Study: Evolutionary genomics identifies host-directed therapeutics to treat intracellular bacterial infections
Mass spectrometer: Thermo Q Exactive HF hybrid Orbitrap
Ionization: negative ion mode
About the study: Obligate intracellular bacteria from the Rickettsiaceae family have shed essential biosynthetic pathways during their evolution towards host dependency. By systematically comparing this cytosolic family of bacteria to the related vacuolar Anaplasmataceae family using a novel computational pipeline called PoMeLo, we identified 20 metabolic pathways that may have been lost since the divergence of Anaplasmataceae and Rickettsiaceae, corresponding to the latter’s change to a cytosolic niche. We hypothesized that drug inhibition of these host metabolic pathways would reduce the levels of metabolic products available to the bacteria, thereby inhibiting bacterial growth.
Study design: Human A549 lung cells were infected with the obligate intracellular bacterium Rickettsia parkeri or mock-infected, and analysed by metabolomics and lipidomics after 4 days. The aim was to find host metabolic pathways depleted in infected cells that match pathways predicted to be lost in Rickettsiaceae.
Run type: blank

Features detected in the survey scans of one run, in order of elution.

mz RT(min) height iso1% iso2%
251.2016 4.29 7.6e4 - -
682.5719 4.29 7.1e4 - -
826.2605 4.29 7.0e4 - -
543.3600 4.31 1.4e5 42 -
498.3058 4.31 8.8e4 - -
505.3330 4.31 1.4e5 - -
573.3204 4.31 9.7e4 - -
709.2985 4.32 2.0e5 34 -
691.5522 4.32 9.3e4 - -
674.4858 4.33 1.1e5 - -
799.3274 4.33 1.1e5 - -
760.2962 4.33 1.1e5 - -
239.0595 4.33 9.0e4 - -
820.1885 4.33 1.5e5 66 77
712.2953 4.33 7.7e4 - -
729.2859 4.34 1.4e5 37 -
223.0280 4.34 1.1e5 - -
305.0820 4.34 6.8e4 - -
726.3105 4.35 7.3e4 - -
745.2804 4.35 2.6e5 39 -
742.3055 4.35 1.1e5 - -
654.3037 4.35 7.8e4 - -
728.2898 4.35 6.9e4 - -
668.2689 4.36 1.1e5 - -
883.5374 4.36 7.0e4 - -
373.2597 4.37 7.6e4 - -
547.3874 4.37 1.6e5 - -
677.3923 4.37 6.8e4 - -
701.2540 4.38 7.3e4 - -
1068.2468 4.39 2.1e5 50 -
301.7881 4.39 1.9e5 - -
455.0141 4.39 9.1e4 - -
727.2692 4.40 1.4e5 - -
798.5203 4.40 1.1e5 - -
448.9970 4.40 8.0e4 - -
1065.2717 4.40 9.4e4 - -
335.2958 4.40 7.4e4 - -
797.5164 4.41 2.0e5 - -
650.2575 4.41 9.1e4 - -
299.0061 4.42 7.3e4 - -
507.3797 4.42 1.3e5 - -
689.5368 4.42 8.5e4 - -
682.5716 4.42 8.3e4 - -
706.5711 4.42 7.0e4 - -
704.5565 4.43 7.0e4 - -
308.2678 4.44 7.6e4 - -
652.2738 4.45 1.6e5 - -
817.2940 4.45 2.3e5 - -
868.2906 4.45 1.5e5 - -
374.2734 4.45 7.3e4 - -
653.2521 4.46 2.3e5 34 -
845.5911 4.46 8.3e4 - -
399.2758 4.46 6.8e4 - -
596.3812 4.46 1.6e5 26 -
325.3113 4.46 1.2e5 - -
493.3599 4.46 8.3e4 - -
405.2678 4.46 6.8e4 - -
992.5703 4.47 7.8e4 - -
859.6062 4.47 1.2e5 - -
706.3204 4.47 9.8e4 - -
251.2016 4.47 8.2e4 - -
594.2310 4.47 7.0e4 - -
537.4895 4.48 8.9e4 - -
843.3537 4.48 7.8e4 - -
696.4281 4.48 7.4e4 - -
910.5681 4.49 2.2e5 55 -
913.5417 4.49 7.9e4 - -
393.1720 4.49 7.2e4 - -
830.3406 4.49 6.9e4 - -
532.4046 4.49 1.5e5 52 -
827.5580 4.49 1.4e5 - -
896.5518 4.49 9.1e4 - -
411.3845 4.50 9.4e4 - -
328.2365 4.50 8.2e4 - -
610.3968 4.51 7.7e4 - -
365.2675 4.51 7.4e4 - -
393.3741 4.51 7.4e4 - -
409.3113 4.52 2.7e5 35 -
453.3953 4.52 2.1e5 39 -
726.3882 4.52 8.6e4 - -
747.4311 4.52 8.0e4 - -
729.2857 4.52 1.8e5 49 -
667.2683 4.52 1.7e5 35 -
776.5285 4.52 1.1e5 - -
726.3106 4.52 8.3e4 - -
638.5085 4.52 8.2e4 - -
664.2937 4.53 1.3e5 - -
407.1877 4.53 7.0e4 - -
301.7926 4.53 2.3e5 - -
775.5254 4.54 1.6e5 - -
667.5527 4.55 1.1e5 - -
728.2893 4.55 9.3e4 - -
745.2801 4.55 2.5e5 46 -
284.9905 4.55 6.9e4 - -
312.2907 4.56 1.1e5 - -
438.2944 4.56 8.4e4 - -
817.2936 4.57 2.2e5 34 -
742.3058 4.57 1.1e5 - -
868.2904 4.58 1.4e5 - -
760.2961 4.59 1.3e5 - -
750.3465 4.59 2.7e5 35 -
709.2986 4.59 1.5e5 - -
440.3101 4.59 8.2e4 - -
813.3429 4.60 1.9e5 - -
517.2998 4.60 1.4e5 - -
473.2439 4.60 7.2e4 - -
507.4784 4.61 2.9e5 - -
439.2837 4.61 2.2e5 - -
445.2216 4.61 1.4e5 - -
652.2728 4.61 1.0e5 - -
277.1814 4.61 7.2e4 - -
353.2002 4.62 1.9e5 - -
658.3679 4.62 1.3e5 - -
286.9119 4.62 1.3e5 - -
308.2679 4.62 8.6e4 - -
510.3500 4.63 2.4e5 - -
633.3439 4.63 2.2e5 - -
344.1355 4.63 2.2e5 - -
561.3041 4.63 2.2e5 - -
221.1543 4.63 2.0e5 - -
310.2025 4.63 1.2e5 - -
838.5221 4.63 1.1e5 - -
271.2279 4.63 1.1e5 - -
404.3099 4.63 9.5e4 - -
325.0164 4.63 9.1e4 - -
453.3947 4.63 8.9e4 - -
309.1738 4.63 3.0e5 - -
665.5373 4.63 2.8e5 - -
367.3581 4.63 2.6e5 - -
472.2402 4.63 2.6e5 - -
298.1300 4.63 2.5e5 - -
907.5265 4.63 2.3e5 - -
648.3718 4.63 2.2e5 42 -
236.1051 4.63 2.1e5 - -
312.1721 4.63 1.9e5 - -
493.3602 4.63 1.7e5 - -
560.3499 4.63 1.7e5 - -
561.4199 4.63 1.5e5 - -
391.2738 4.63 1.3e5 - -
366.9934 4.63 1.2e5 - -
391.3039 4.63 1.1e5 - -
239.1287 4.63 1.1e5 - -
326.1877 4.64 2.0e5 - -
757.3158 4.64 2.0e5 - -
727.2700 4.64 1.9e5 - -
747.4307 4.64 1.4e5 - -
800.5056 4.64 1.4e5 - -
368.3614 4.64 1.3e5 - -
337.2055 4.64 1.3e5 - -
355.1875 4.64 1.2e5 - -
242.1760 4.64 1.2e5 - -
461.2909 4.64 1.2e5 - -
397.2265 4.64 9.8e4 - -
612.3947 4.64 7.5e4 - -
986.5572 4.64 1.7e5 - -
640.2373 4.64 1.7e5 - -
972.5415 4.64 1.4e5 - -
340.2031 4.64 1.3e5 - -
244.0646 4.64 1.3e5 - -
453.3145 4.64 1.2e5 - -
880.5103 4.64 1.1e5 - -
559.3086 4.64 1.1e5 - -
821.5451 4.64 1.1e5 - -
484.3304 4.64 1.0e5 - -
636.5218 4.65 1.5e5 - -
662.5377 4.65 1.3e5 - -
388.2788 4.65 9.3e4 - -
507.3785 4.66 2.0e5 - -
441.2810 4.66 7.7e4 - -
762.5301 4.66 1.7e5 - -
688.5536 4.66 8.6e4 - -
529.3873 4.66 8.0e4 - -
508.3720 4.67 7.9e4 - -
267.1967 4.67 7.7e4 - -
664.5531 4.67 8.0e4 - -
855.2948 4.68 1.6e5 - -
623.4901 4.68 8.0e4 - -
463.3097 4.68 6.8e4 - -
763.5339 4.68 9.1e4 - -
666.5400 4.69 8.7e4 - -
859.5365 4.69 1.2e5 - -
440.3829 4.69 1.1e5 - -
748.5151 4.69 1.0e5 - -
404.2841 4.69 7.6e4 - -
640.5248 4.69 7.0e4 - -
667.2683 4.70 2.2e5 41 -
479.3743 4.70 8.4e4 - -
582.2697 4.70 7.5e4 - -
655.4226 4.71 2.4e5 39 -
439.3794 4.71 2.2e5 - -
393.1720 4.71 6.9e4 - -
248.9731 4.71 8.3e4 - -
285.2708 4.71 8.2e4 - -
515.3899 4.71 8.1e4 - -
331.0001 4.71 7.7e4 - -
868.2910 4.72 1.3e5 - -
817.2934 4.73 2.2e5 34 -
886.5559 4.73 9.5e4 - -
611.4898 4.73 7.0e4 - -
507.4782 4.73 8.3e4 - -
